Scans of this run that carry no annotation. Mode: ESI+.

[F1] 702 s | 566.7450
m/z	RA
109.1262	17
144.1088	16
178.9427	19
228.2727	16
256.3166	26
271.3325	17
278.3491	20
282.3383	17
284.3077	16
284.3539	100
285.3544	28
311.3636	26
467.6536	17
471.7683	16
478.9199	18
480.6550	23
510.6733	23
511.6780	17
512.1097	17
520.6905	30
521.6980	29
524.6883	16
549.4496	15
555.8341	17
563.6511	20
564.7346	19
564.7921	16
566.7468	46

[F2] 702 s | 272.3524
m/z	RA
96.0879	16
107.0881	22
116.1276	10
147.1218	14
148.1187	43
148.1460	27
149.0994	18
149.1261	43
150.1426	24
172.1265	15
174.1223	13
174.1485	17
184.1471	8
188.1274	13
189.1452	17
189.1544	5
189.1628	21
191.1235	18
199.1629	17
200.1460	14
210.1021	13
212.1559	16
213.1822	10
225.1746	17
230.1918	100
231.1832	20
232.1881	14
248.2826	11
251.2139	24
255.2029	15
270.1745	14

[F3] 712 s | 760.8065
m/z	RA
95.0086	6
101.1007	5
121.0045	7
184.0787	5
184.1255	100
185.1270	16
185.1601	6
213.1746	6
225.1015	5
254.0731	7
282.3540	6
307.2813	5
309.2535	6
311.3477	5
366.3278	5
373.3434	5
396.4664	6
436.4586	6
439.3416	6
466.6685	16
467.6765	8
468.6986	5
476.7167	6
480.7578	5
482.6678	9
483.8403	6
497.7134	6
510.6949	12
510.7295	6
589.7443	5
623.7562	5
733.9183	6
744.0027	6
747.7709	5
758.6505	6
759.0667	7

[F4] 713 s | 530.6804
m/z	RA
119.1161	7
119.1529	8
134.1339	7
175.2021	10
191.0966	8
191.2065	10
199.0459	6
212.1863	7
237.3014	5
243.1684	6
251.2011	5
277.2300	6
284.8152	8
292.3091	6
325.2479	6
332.3242	7
349.2530	8
404.4758	5
419.0753	9
439.4716	7
455.5450	6
461.3726	6
462.5306	6
463.3048	6
467.6584	6
493.5848	6
502.0793	7
504.7066	6
527.5549	6
527.6825	9
527.7468	9
528.4000	6
528.5554	5
528.7016	100
528.7708	7
530.6821	26

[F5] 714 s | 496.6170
m/z	RA
111.1337	12
112.1019	9
117.0876	10
120.9413	9
127.1714	10
142.1865	9
184.2313	9
200.2288	12
226.2489	8
226.2879	34
240.3038	36
244.2968	16
245.7876	9
254.3199	100
258.3205	23
268.3382	83
272.3340	26
282.3524	60
285.7444	10
286.3545	19
319.1847	8
355.1941	8
363.3404	9
369.3980	9
371.9585	9
412.7633	9
439.2581	9
452.5446	27
453.5533	29
458.6795	10
494.7011	12

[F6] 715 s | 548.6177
m/z	RA
112.8588	6
124.1032	5
128.1619	5
133.1264	6
147.1380	5
166.1273	5
196.0388	7
207.2388	6
236.2727	5
250.1828	8
251.2058	6
252.3049	7
254.3199	25
256.2935	6
264.3058	100
265.3121	7
270.3263	6
281.2758	6
282.3191	11
282.3535	34
284.3354	7
288.1656	5
301.2250	5
308.3763	8
315.2687	6
339.3653	6
375.4094	6
434.4880	5
454.7625	5
479.7743	8
490.1434	6
501.5169	6
508.6185	38
509.6168	5
531.6240	6
545.5992	7

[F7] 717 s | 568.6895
m/z	RA
264.3280	100
265.3305	24
282.3424	21
283.3449	6
520.7000	5
566.6957	7
566.7575	5

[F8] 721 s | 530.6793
m/z	RA
97.1265	10
117.1214	10
124.1163	10
137.0992	7
148.1251	7
151.1895	12
159.0103	9
179.1550	8
196.1834	7
240.7523	7
243.2389	11
269.1523	8
280.3361	7
289.2299	7
293.3354	9
301.2986	7
309.0817	8
330.4086	8
347.3151	7
419.4158	10
458.8167	8
485.5246	8
513.5960	7
513.7898	9
514.6569	7
527.7385	14
528.5307	13
528.6346	8
528.7002	96
529.0685	7
530.6787	100

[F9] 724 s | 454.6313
m/z	RA
66.0339	100
98.1370	85
112.1418	96
117.1223	87
124.1195	76
140.1220	73
189.2196	79
197.1776	63
228.2899	96
237.1434	64
256.9062	75
258.1632	71
295.7194	63
388.7913	88
407.4059	72
413.4271	63
430.8228	63
436.7024	99
452.5141	79

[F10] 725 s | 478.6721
m/z	RA
97.1312	25
109.1357	29
121.0251	32
134.0609	25
135.0826	25
176.1120	27
185.1451	25
210.1333	29
226.2887	25
228.2879	25
235.1758	30
247.2134	25
248.0362	24
265.2354	24
280.9545	28
283.3121	34
304.8140	38
336.2733	28
347.0512	26
379.3161	29
389.3560	24
397.7091	28
425.1142	27
433.4016	25
464.6574	100
467.3512	25
478.6731	70

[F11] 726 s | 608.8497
m/z	RA
95.1143	31
97.1115	31
100.1068	35
117.1509	27
123.1572	39
125.0566	33
145.0317	27
147.1607	30
214.9105	27
253.8732	37
282.1468	41
337.3805	28
344.3213	34
359.3601	31
454.6518	38
479.7263	30
482.6693	31
492.6950	100
492.7339	32
498.6998	29
508.6907	29
509.5512	31
520.7348	82
554.7552	40
588.8968	29
590.8045	84
591.7999	30
605.6996	29
605.7682	33
606.7396	30
608.8552	54

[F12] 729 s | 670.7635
m/z	RA
83.9440	15
120.1092	9
122.8701	14
124.1168	11
124.1383	9
135.0325	12
138.0851	12
138.1294	10
149.1446	9
162.1350	12
162.1606	16
163.0377	11
163.1494	11
164.1376	14
166.1356	68
167.1399	10
195.1437	13
205.2410	10
259.1860	12
282.3447	12
285.1946	10
297.3464	21
358.3979	10
391.3896	9
419.4131	9
487.4404	10
508.6688	12
510.6705	9
511.6837	11
512.6761	11
522.6951	11
538.7127	18
603.7016	11
667.4792	11
667.5573	13
670.7710	100

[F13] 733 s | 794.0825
m/z	RA
139.1638	9
184.1260	23
185.1293	8
200.2159	9
219.1303	13
227.0184	12
282.9381	12
288.2803	10
298.3688	9
324.1504	15
368.4460	10
387.8833	10
460.6674	9
466.6750	9
467.6816	10
468.6685	9
484.9823	9
494.5606	10
508.0029	9
508.5677	9
508.6960	100
509.7009	56
510.7035	37
511.7283	9
512.8359	11
524.7748	9
538.7509	18
567.2573	9
664.8598	10
675.8339	17
697.8022	12
719.8869	14
732.7943	9
747.8266	8
778.9482	9
792.1428	10

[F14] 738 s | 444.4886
m/z	RA
166.1079	5
175.1223	4
176.1181	9
217.2495	6
221.1698	10
235.1485	4
278.0946	5
291.1123	6
324.3862	7
336.2177	6
351.7793	7
362.1828	6
398.3236	5
401.3605	6
440.1317	4
442.3364	5
442.3950	6
442.5162	5
444.4872	100

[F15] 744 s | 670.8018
m/z	RA
124.1208	9
125.1284	6
132.1356	6
137.1645	8
163.1422	8
163.1670	8
164.0892	7
164.1453	6
166.1444	33
167.1415	10
189.1798	9
204.1289	9
208.1679	8
276.2503	6
283.3366	6
297.3595	7
313.3642	7
319.3472	7
333.2916	8
337.3836	6
412.5029	8
413.5048	7
463.4105	7
465.4241	6
482.6698	6
512.7181	6
538.7678	6
630.7812	6
634.7119	7
667.5573	6
667.6857	6
667.8860	6
668.8041	9
668.8575	7
670.8038	100

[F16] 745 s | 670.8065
m/z	RA
124.1238	6
130.1011	6
133.1208	5
160.1212	4
162.1452	5
163.1390	5
164.1257	5
164.1512	4
166.1479	14
191.0778	5
223.1618	6
255.1337	5
276.8997	4
282.3552	4
283.3434	5
287.1458	5
297.3604	5
317.1429	4
321.3237	4
374.3483	4
401.0932	5
421.2606	5
508.6952	4
514.2975	4
533.7341	4
538.7471	7
539.2784	4
539.7494	5
540.6967	5
560.7060	4
583.9146	5
629.7913	4
667.5945	7
668.6071	5
668.8114	8
670.8069	100

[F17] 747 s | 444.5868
m/z	RA
133.1164	42
149.0713	88
149.1199	58
187.1603	100
273.2567	41
277.3006	64
302.3750	54
329.3025	59
335.1839	48
359.9349	81
368.9716	38
375.8081	85
392.1813	41
401.4523	72
402.3770	64
410.6946	83
411.4967	33
429.3340	62
429.4617	64
441.0418	91
442.2158	52
442.3622	51
442.5294	52

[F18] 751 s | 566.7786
m/z	RA
93.0939	29
123.1525	30
166.1507	35
243.0931	31
259.2322	27
271.7384	30
298.3106	27
370.0541	27
466.6643	27
467.6911	27
478.6742	35
479.6631	27
480.6771	39
492.6867	35
509.6925	32
510.7084	79
511.7132	73
520.7208	70
522.7450	28
523.6013	37
546.7105	27
547.7151	39
548.7646	38
563.7729	38
564.7692	42
564.7971	68
566.7803	100

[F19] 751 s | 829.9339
m/z	RA
124.1207	28
145.0992	38
184.1274	42
207.1765	30
208.1878	23
247.3105	35
263.7071	29
321.3360	36
322.3026	26
325.2180	26
325.3937	22
345.0586	26
426.5177	24
444.4745	26
444.5107	25
460.7306	22
494.6916	43
510.7021	52
522.7451	79
523.7457	40
539.7429	28
552.7890	24
618.7875	42
630.8008	90
631.7958	100
633.8080	37
648.8114	86
649.8129	72
699.6679	22
703.1904	29
810.9091	43
810.9613	24
811.9145	62
826.8386	24
826.9473	32
827.9890	45

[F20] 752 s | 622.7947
m/z	RA
111.1226	55
116.1171	63
133.0150	45
139.1277	56
143.1855	51
167.1909	42
175.1600	55
182.0384	42
211.2635	54
220.8243	55
244.0870	40
247.7878	44
262.3185	57
365.4007	44
464.6754	58
492.6880	100
508.6929	39
520.7324	85
523.7490	45
586.7609	43
602.7458	48
603.8445	47
619.7736	95
620.7177	50
620.7739	96
620.8032	51

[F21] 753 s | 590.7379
m/z	RA
120.0880	11
123.1397	10
123.1552	12
124.1211	12
125.1154	12
128.1445	15
131.0732	14
191.1956	14
208.1801	12
253.0385	11
257.0357	12
269.3197	14
282.3513	11
305.3356	19
311.2709	12
325.3054	11
346.4056	11
360.9603	13
459.4591	12
466.6660	11
480.8504	13
482.6744	30
492.7197	15
494.7075	12
510.7095	11
521.3858	13
525.0921	12
538.7471	11
570.7400	11
573.6542	15
587.7722	14
588.6892	13
588.8010	11
590.7339	100

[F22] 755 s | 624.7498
m/z	RA
58.9523	5
118.1048	4
124.1029	5
128.1346	4
133.1054	5
158.1738	5
191.2113	5
192.0700	6
204.0540	4
234.9633	5
247.2758	4
252.3014	9
254.2833	4
254.3202	18
264.3067	100
265.3087	22
266.3147	5
270.3216	4
282.3189	16
283.2121	4
283.3244	7
284.3427	5
286.3454	5
310.2861	4
335.4062	4
349.1607	4
494.6875	5
508.6131	4
520.6569	6
521.6553	6
578.3212	4
604.6998	6
606.7323	6
622.1108	8
622.7390	5
624.7502	5

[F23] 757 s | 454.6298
m/z	RA
107.9392	79
109.1301	82
123.1529	90
124.1211	66
127.1225	66
181.2184	100
187.0940	68
286.0445	67
313.3685	67
317.1845	89
323.7794	86
370.0209	80
396.7560	85
408.3392	75
436.4467	83
448.8062	70
452.5547	75

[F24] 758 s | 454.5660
m/z	RA
125.1067	9
140.1652	8
159.0486	10
175.1511	9
184.2320	9
189.0471	8
198.2497	20
199.2535	14
202.2460	29
226.2849	100
230.2819	66
231.2559	10
231.2859	15
240.3000	16
255.2782	9
258.3176	29
259.3180	15
286.3543	8
294.2356	8
295.1946	9
356.9585	11
362.3005	11
387.1216	9
387.2663	9
398.3849	11
402.4185	8
413.3103	8
452.5475	8
452.8238	17

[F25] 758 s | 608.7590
m/z	RA
109.0774	13
125.1022	15
166.1228	13
188.9843	14
219.2421	14
255.3036	16
256.3058	14
264.3091	25
266.3248	14
270.3233	24
284.3378	100
285.3396	14
295.2356	15
308.3023	13
312.3655	13
313.3182	29
323.3871	13
336.3702	16
338.3768	14
396.4034	17
437.1208	14
482.9208	19
511.6532	19
520.5772	14
520.6542	31
521.6589	22
522.6668	13
538.6721	26
555.6740	15
591.6989	20
592.7269	13
605.6802	23
605.7393	15
606.7084	16
606.7698	29
608.7628	29

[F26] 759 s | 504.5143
m/z	RA
124.0855	4
229.0688	5
242.2871	4
243.2008	4
250.2445	7
251.1667	4
253.8801	4
256.2930	4
267.2692	3
268.2971	4
270.3098	5
279.1162	4
299.1913	5
312.3574	4
315.1743	3
315.2802	6
319.2314	4
322.3520	5
327.0605	4
371.3536	4
377.2761	4
419.8504	3
438.2293	3
466.4930	3
476.5414	4
501.0536	4
501.3963	4
501.4497	10
501.5076	5
502.4295	4
504.5145	100

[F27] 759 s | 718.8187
m/z	RA
105.0184	13
124.0921	16
131.0696	13
133.0799	14
147.0567	16
167.0785	13
167.1042	14
168.1284	14
184.0722	19
198.1483	14
209.1221	18
221.2306	19
264.2652	13
274.1602	19
310.3266	16
311.3008	16
458.3799	17
466.4973	14
480.5571	22
482.5291	14
483.5621	16
494.5682	45
495.5733	17
503.5930	16
505.8617	15
510.5577	28
523.5981	16
550.6339	14
556.2971	15
575.4999	31
576.5129	22
577.5186	32
605.5546	14
716.7153	15
716.7990	16
718.8150	100

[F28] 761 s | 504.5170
m/z	RA
124.0858	4
149.0962	4
167.0841	3
217.1083	3
231.1379	5
237.1114	5
254.2863	6
256.2682	4
268.3076	3
270.3105	6
284.3485	4
322.3069	5
322.3511	4
333.3210	3
334.2870	5
340.0797	4
355.2079	4
376.1197	7
389.3726	4
441.2902	3
457.4045	6
457.4537	3
459.3348	3
460.3408	4
466.5200	3
468.9748	5
478.2235	5
483.1613	3
487.3475	3
501.4911	4
502.2882	5
502.4453	5
502.4931	4
504.5174	100

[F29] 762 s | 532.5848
m/z	RA
121.0772	7
124.0953	9
167.1139	8
184.0890	8
191.1546	8
193.1662	8
205.1179	9
217.2145	11
220.1895	10
247.2311	9
248.7306	6
252.2543	10
252.2827	8
256.2805	7
256.3149	8
268.3149	11
270.3371	24
278.2406	7
282.3375	6
284.3155	8
284.3518	8
292.2872	7
309.1983	8
362.3723	8
377.2536	6
417.4042	6
450.4932	6
457.8646	7
489.2664	7
506.5518	8
529.5963	7
530.4272	7
530.5984	12
530.6745	6
530.9448	6
532.5834	100

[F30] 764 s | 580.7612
m/z	RA
195.1016	26
203.1014	31
250.3055	63
257.3188	29
264.1500	39
264.3240	57
278.1168	24
278.3423	65
301.2079	24
307.1228	28
311.3535	23
325.2019	22
411.3633	22
490.3015	39
492.6534	100
493.6584	76
510.6593	33
510.6999	26
520.6901	59
521.6950	41
538.7086	74
539.7197	30
556.8654	28
563.7075	27
577.7701	24
578.7159	28
578.7482	66
580.7595	47

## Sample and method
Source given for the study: Pseudomonas aeruginosa group
Acquired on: maXis
Setting: pH 5.5
Material: sputum culture in artificial CF medium
Study: WinCF pH Experiments
MassIVE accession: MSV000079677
